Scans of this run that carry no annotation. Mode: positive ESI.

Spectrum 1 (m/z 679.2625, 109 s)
335.9620 | 4.2 / 337.1034 | 34.5 / 338.1051 | 8.4 / 365.1329 | 100.0 /
366.1369 | 14.0

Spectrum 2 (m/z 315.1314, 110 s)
105.0321 | 24.8 / 106.0356 | 5.3 / 149.0585 | 100.0 / 150.0630 | 14.9 /
177.0884 | 15.0 / 178.0918 | 5.4 / 313.1590 | 16.2

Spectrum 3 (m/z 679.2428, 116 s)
122.0812 | 4.4 / 197.0663 | 4.2 / 215.8208 | 4.8 / 228.0972 | 4.2 /
318.0487 | 5.4 / 337.1031 | 90.0 / 338.1059 | 14.8 / 341.1017 | 4.6 /
345.0309 | 4.8 / 365.1334 | 100.0 / 366.1385 | 15.6 / 383.0309 | 4.4 /
405.0347 | 4.6 / 418.1675 | 4.4 / 507.7377 | 5.6 / 533.1859 | 4.8 /
589.8965 | 5.2 / 676.0201 | 4.6

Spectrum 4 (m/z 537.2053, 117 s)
120.0773 | 4.7 / 134.0475 | 4.3 / 201.9893 | 4.3 / 220.0414 | 4.3 /
223.0963 | 8.1 / 224.0974 | 5.9 / 225.1066 | 7.9 / 337.1032 | 100.0 /
338.1057 | 15.5 / 340.0561 | 6.8 / 365.1336 | 13.0 / 391.6863 | 4.5 /
455.6520 | 4.3 / 456.0595 | 4.5 / 478.2050 | 4.7

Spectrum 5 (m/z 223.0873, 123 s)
111.0763 | 49.0 / 125.0589 | 52.9 / 131.0125 | 39.2 / 141.0515 | 49.0 /
151.0329 | 39.2 / 157.9668 | 43.1 / 163.0649 | 45.1 / 173.1270 | 52.9 /
177.0930 | 41.2 / 178.9993 | 45.1 / 185.0314 | 54.9 / 191.0179 | 49.0 /
205.9303 | 56.9 / 207.1339 | 78.4 / 208.0699 | 45.1 / 210.9909 | 43.1 /
221.0757 | 68.6 / 221.1690 | 100.0

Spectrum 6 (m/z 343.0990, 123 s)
105.0324 | 41.0 / 106.0352 | 6.5 / 127.0379 | 5.0 / 163.0735 | 100.0 /
164.0770 | 7.7 / 181.0476 | 21.7 / 199.0573 | 10.1 / 274.0889 | 4.4 /
283.0748 | 4.8 / 296.1955 | 4.1 / 301.0363 | 4.3 / 325.0880 | 6.0 /
327.0917 | 5.1 / 336.1807 | 4.4 / 343.0979 | 5.3

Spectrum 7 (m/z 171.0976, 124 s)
93.0317 | 6.8 / 109.0268 | 27.2 / 111.0061 | 11.2 / 111.0429 | 4.4 /
111.0783 | 5.7 / 112.0064 | 6.6 / 113.9612 | 5.5 / 124.0130 | 6.6 /
125.0580 | 4.9 / 126.0315 | 21.5 / 126.0628 | 4.5 / 127.0382 | 5.1 /
141.0537 | 86.7 / 142.0582 | 15.3 / 151.0401 | 4.9 / 154.0272 | 4.5 /
169.0479 | 87.7 / 171.0977 | 100.0

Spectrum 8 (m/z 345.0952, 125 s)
93.0317 | 5.3 / 105.0321 | 62.4 / 106.0366 | 13.8 / 123.0401 | 8.7 /
163.0735 | 100.0 / 164.0790 | 18.8 / 165.0504 | 8.5 / 180.0859 | 5.7 /
181.0504 | 6.0 / 193.0460 | 8.7 / 199.0275 | 6.4 / 223.0953 | 6.9 /
241.0308 | 8.3 / 256.0872 | 5.5 / 274.0527 | 5.5 / 324.1477 | 6.0 /
327.0867 | 14.2 / 345.0947 | 6.2

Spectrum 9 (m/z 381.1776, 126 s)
96.9955 | 7.5 / 129.0184 | 11.8 / 130.9784 | 7.1 / 131.0489 | 8.1 /
135.0436 | 8.4 / 147.0283 | 8.4 / 153.0505 | 7.5 / 171.0978 | 11.2 /
203.1248 | 7.8 / 216.0815 | 7.1 / 233.0679 | 100.0 / 234.0708 | 15.5 /
235.0828 | 9.6 / 251.0761 | 27.3 / 252.0803 | 9.6 / 335.1695 | 9.3 /
379.1225 | 8.1 / 381.1809 | 11.2

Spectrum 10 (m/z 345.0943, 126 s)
105.0326 | 75.2 / 123.0426 | 11.2 / 139.0046 | 7.6 / 141.0561 | 8.4 /
147.0452 | 10.9 / 163.0749 | 100.0 / 164.0397 | 8.2 / 164.0778 | 27.2 /
165.0511 | 8.4 / 168.0881 | 12.5 / 177.0516 | 9.0 / 181.0523 | 10.6 /
183.0651 | 9.0 / 193.0477 | 32.2 / 235.0537 | 10.4 / 288.1012 | 10.1 /
309.0680 | 9.3 / 327.0905 | 9.0

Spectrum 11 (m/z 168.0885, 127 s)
94.0355 | 3.9 / 112.0429 | 4.4 / 117.0882 | 17.8 / 123.0444 | 3.9 /
124.0396 | 3.6 / 125.0581 | 4.6 / 125.9870 | 3.6 / 131.1038 | 22.0 /
132.0653 | 5.5 / 135.0344 | 3.9 / 141.0065 | 3.9 / 141.0536 | 5.8 /
144.0303 | 4.4 / 147.0274 | 5.5 / 149.0142 | 4.1 / 149.1156 | 85.8 /
150.1191 | 14.9 / 168.0892 | 100.0

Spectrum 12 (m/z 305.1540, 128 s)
94.0394 | 6.5 / 106.0675 | 5.0 / 122.0334 | 17.3 / 123.0376 | 8.5 /
137.0579 | 100.0 / 138.0621 | 23.2 / 149.1186 | 4.7 / 152.0616 | 5.3 /
153.0662 | 7.2 / 163.0378 | 4.3 / 169.0624 | 4.5 / 175.0762 | 4.5 /
208.0785 | 4.5 / 213.0852 | 5.7 / 241.0842 | 5.2 / 273.1060 | 9.5 /
303.2136 | 4.3 / 305.1543 | 17.0

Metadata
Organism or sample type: Homo sapiens
Mass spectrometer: maXis
Study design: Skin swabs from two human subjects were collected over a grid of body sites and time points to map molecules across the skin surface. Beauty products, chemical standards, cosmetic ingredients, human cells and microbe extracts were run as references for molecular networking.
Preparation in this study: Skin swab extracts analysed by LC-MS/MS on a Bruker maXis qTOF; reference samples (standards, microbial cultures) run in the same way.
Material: skin swab
Data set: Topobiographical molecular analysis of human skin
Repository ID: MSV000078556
